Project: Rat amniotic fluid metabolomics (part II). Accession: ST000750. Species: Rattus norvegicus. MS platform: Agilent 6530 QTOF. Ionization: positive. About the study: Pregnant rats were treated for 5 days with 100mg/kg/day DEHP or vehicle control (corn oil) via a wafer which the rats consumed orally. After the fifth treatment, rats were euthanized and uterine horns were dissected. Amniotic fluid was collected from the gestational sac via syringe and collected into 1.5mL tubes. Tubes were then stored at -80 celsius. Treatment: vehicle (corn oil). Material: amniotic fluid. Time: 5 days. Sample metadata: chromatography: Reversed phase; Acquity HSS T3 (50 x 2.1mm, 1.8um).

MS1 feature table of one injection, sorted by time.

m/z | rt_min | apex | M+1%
461.197 | 18.39 | 2.0e3 | 32
197.084 | 18.40 | 3.1e3 | -
295.111 | 18.40 | 2.4e3 | -
140.069 | 18.41 | 2.5e3 | -
437.195 | 18.45 | 4.2e3 | 40
291.112 | 18.45 | 3.3e3 | 28
139.972 | 18.45 | 2.0e3 | -
923.012 | 18.46 | 2.2e3 | 17
251.158 | 18.46 | 2.1e3 | -
151.036 | 18.49 | 2.3e3 | -
273.141 | 18.49 | 3.3e3 | -
235.166 | 18.50 | 1.9e3 | -
294.205 | 18.55 | 2.5e3 | -
290.209 | 18.57 | 3.5e3 | -
272.223 | 18.57 | 2.0e3 | -
139.969 | 18.58 | 2.3e3 | -
251.165 | 18.59 | 1.8e3 | -
505.334 | 18.61 | 2.0e3 | -
519.332 | 18.64 | 2.4e3 | 31
419.243 | 18.64 | 5.0e3 | 24
173.970 | 18.65 | 1.8e3 | -
311.216 | 18.66 | 2.6e3 | -
221.152 | 18.67 | 2.0e3 | -
304.301 | 18.69 | 2.5e3 | 32
173.972 | 18.69 | 1.8e3 | -
228.196 | 18.70 | 6.7e3 | 14
140.962 | 18.70 | 2.4e3 | -
241.178 | 18.74 | 2.0e3 | -
186.986 | 18.74 | 5.1e3 | -
923.013 | 18.74 | 1.9e3 | -
220.166 | 18.75 | 2.9e3 | -
198.185 | 18.76 | 1.9e3 | -
315.156 | 18.77 | 2.9e3 | 16
549.361 | 18.79 | 2.1e3 | -
152.948 | 18.83 | 2.0e3 | -
121.096 | 18.84 | 2.2e3 | -
253.173 | 18.84 | 2.0e3 | -
97.978 | 18.85 | 4.0e3 | -
256.227 | 18.86 | 8.8e3 | 23
153.127 | 18.86 | 4.9e3 | -
333.241 | 18.86 | 4.1e3 | 23
279.210 | 18.86 | 3.1e3 | -
145.087 | 18.86 | 2.6e3 | -
135.117 | 18.87 | 6.1e3 | 17
311.233 | 18.87 | 5.7e3 | -
153.591 | 18.87 | 5.0e3 | 24
265.165 | 18.87 | 3.0e3 | -
174.104 | 18.88 | 2.8e3 | 29
156.991 | 18.89 | 2.5e3 | -
478.198 | 18.89 | 2.0e3 | -
252.128 | 18.93 | 3.2e3 | -
139.969 | 18.93 | 2.3e3 | -
479.336 | 18.94 | 7.0e3 | 34
581.300 | 18.94 | 6.9e3 | 38
140.991 | 18.94 | 4.0e3 | -
319.200 | 18.94 | 3.1e3 | 27
129.026 | 18.94 | 3.2e3 | -
461.325 | 18.94 | 2.3e3 | -
241.178 | 18.94 | 2.0e3 | -
139.973 | 18.95 | 2.1e3 | -
97.971 | 18.96 | 4.8e3 | -
315.155 | 18.96 | 2.3e3 | -
265.179 | 18.98 | 4.3e3 | -
173.973 | 18.99 | 2.0e3 | -
156.989 | 18.99 | 2.7e3 | -
347.183 | 19.03 | 2.3e3 | 27
630.192 | 19.06 | 5.2e3 | 46
243.135 | 19.06 | 3.8e3 | 21
365.275 | 19.07 | 3.0e3 | -
289.178 | 19.07 | 2.2e3 | -
343.296 | 19.08 | 5.4e3 | 26
365.278 | 19.08 | 3.0e3 | -
151.039 | 19.08 | 2.2e3 | -
503.335 | 19.08 | 1.9e3 | 34
139.969 | 19.09 | 2.4e3 | -
267.187 | 19.09 | 1.9e3 | -
253.171 | 19.09 | 1.8e3 | -
97.979 | 19.11 | 4.5e3 | -
144.587 | 19.12 | 9.8e3 | -
223.206 | 19.12 | 9.7e3 | 16
135.117 | 19.12 | 6.1e3 | 14
153.592 | 19.12 | 5.1e3 | 31
153.127 | 19.12 | 4.7e3 | 19
265.168 | 19.12 | 3.6e3 | -
121.098 | 19.12 | 2.5e3 | -
174.105 | 19.12 | 2.4e3 | 25
145.086 | 19.12 | 2.4e3 | -
785.826 | 19.12 | 2.0e3 | -
786.225 | 19.12 | 1.8e3 | -
139.971 | 19.14 | 1.9e3 | -
786.025 | 19.14 | 2.4e3 | -
743.235 | 19.15 | 2.6e3 | -
743.397 | 19.19 | 2.4e3 | -
233.189 | 19.19 | 3.1e3 | -
337.234 | 19.21 | 2.1e3 | -
771.816 | 19.22 | 2.2e3 | -
772.018 | 19.22 | 2.2e3 | -
771.617 | 19.22 | 2.1e3 | 35
743.568 | 19.22 | 1.9e3 | -
140.994 | 19.23 | 5.0e3 | -
